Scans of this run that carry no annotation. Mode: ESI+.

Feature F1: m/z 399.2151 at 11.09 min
399.2202=100
397.2184=11
256.1516=10
97.0609=10
119.0573=8
96.0420=7
144.0787=6
314.1309=6
257.1456=5
299.0946=5
115.0538=5
396.2997=5
117.0678=5
125.0693=4
383.1174=4
341.1312=4
160.0761=4
265.2108=4
214.2731=4
380.1816=4
279.1137=4
109.0975=4

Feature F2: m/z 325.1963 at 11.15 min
117.0842=100
105.0690=60
291.1115=49
303.1205=44
306.1435=44
273.1827=43
323.1996=41
309.2135=39
93.0254=36
272.1051=35
163.0626=34
308.1917=33
141.8446=32
284.0965=32
110.0830=32
271.1642=32
121.0600=31
95.0419=30
285.3022=29
298.2130=29
97.0299=29
223.1730=29

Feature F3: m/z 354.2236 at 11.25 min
354.2224=100
337.1101=8
319.1250=7
130.0612=7
292.1040=5
352.1453=5
169.0593=5
352.3478=4
138.0513=4
262.0749=4
320.1256=4
253.1278=4
279.1080=4
347.1443=4
109.0471=3
141.0704=3
203.8336=3
291.1518=3
281.0908=3
335.1222=3
339.1681=3
142.1088=3

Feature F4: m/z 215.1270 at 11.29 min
107.0508=100
109.0740=52
108.0638=41
115.0577=9
121.0713=7
93.0405=6
104.0464=5
106.9819=5
119.0612=5
117.0546=4
143.0791=4

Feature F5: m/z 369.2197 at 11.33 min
367.2066=100
345.1085=22
351.2132=13
349.2050=12
299.1005=11
296.1183=11
152.0506=10
327.0909=10
353.2292=9
122.0561=8
262.0972=8
335.2415=8
108.0277=7
301.1258=7
136.0405=7
280.0606=7
130.0640=7
149.1187=7
266.1678=6
268.0304=6
175.1283=6
292.1176=6

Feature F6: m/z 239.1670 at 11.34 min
115.0504=100
129.0679=43
181.0733=38
182.0876=36
96.0756=30
144.0506=27
132.9216=26
183.0823=24
95.0778=24
154.0904=24
123.0914=23
195.0856=23
155.0577=23
117.0576=22
184.0900=20
112.0185=20
165.1262=17
105.0585=13
128.0545=12
93.0355=9
155.1642=9
181.9463=9

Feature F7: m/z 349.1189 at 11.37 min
169.0759=100
95.0499=94
347.1730=68
275.1918=53
331.2117=53
332.2044=50
108.0486=39
333.1859=36
295.2388=36
315.0959=32
151.0907=32
330.1671=31
256.1263=30
329.1388=29
176.1596=29
294.1993=29
110.0307=28
122.0554=28
291.1020=28
103.0478=27
276.2043=27
207.0355=27

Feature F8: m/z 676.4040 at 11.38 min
676.3992=100
369.2241=34
327.2095=16
373.1614=16
371.2290=12
375.1629=12
130.0608=11
658.3747=9
367.1974=9
325.1803=8
95.0793=7
674.3755=6
304.1692=6
328.2334=6
368.1909=6
374.1407=6
465.1666=6
310.1200=6
316.2418=6
434.3861=6
358.1238=6
370.2319=5

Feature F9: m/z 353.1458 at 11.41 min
144.0852=100
123.0400=86
351.2213=69
96.0493=53
335.2128=50
334.1465=48
181.0510=43
271.0905=33
111.0887=30
98.0817=27
145.1377=24
141.0710=23
163.1024=23
268.0908=23
280.0939=22
124.0376=22
95.0427=21
309.1742=21
137.0678=21
108.0457=20
122.0298=20
301.0918=20

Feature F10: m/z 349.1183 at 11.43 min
169.0712=100
123.0396=43
105.0641=42
293.2041=42
107.0557=34
330.2257=33
347.1810=26
314.0484=20
256.0632=19
341.1328=19
312.3150=18
130.0620=18
278.2126=18
166.0661=17
124.0293=16
138.0459=16
165.0193=16
300.1555=16
106.0842=16
294.2586=16
321.1761=16
347.2805=15

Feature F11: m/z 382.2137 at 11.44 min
364.1747=100
110.0691=84
363.2845=77
347.1325=75
364.2746=71
279.1097=60
213.1270=59
380.2158=59
107.0679=56
154.0595=54
158.0620=51
144.0802=49
366.2411=49
294.0152=48
365.2792=48
96.0872=44
112.0380=44
155.0602=44
282.1048=44
350.1657=43
367.1276=43
106.0521=42

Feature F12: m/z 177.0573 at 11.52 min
105.0699=100
117.0524=85
103.0602=59
162.0282=48
93.0435=43
119.0567=43
91.0518=38
109.0821=30
106.0736=27
106.0073=17

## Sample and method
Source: Bacteria (unidentified marine isolate)
MS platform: micrOTOF-Q II
Study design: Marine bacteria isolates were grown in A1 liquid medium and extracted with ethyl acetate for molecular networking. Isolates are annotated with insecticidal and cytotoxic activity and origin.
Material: bacterial culture extract
Insecticidal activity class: C
Medium: A1 liquid medium
Method: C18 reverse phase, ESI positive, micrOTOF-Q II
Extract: ethyl acetate
Data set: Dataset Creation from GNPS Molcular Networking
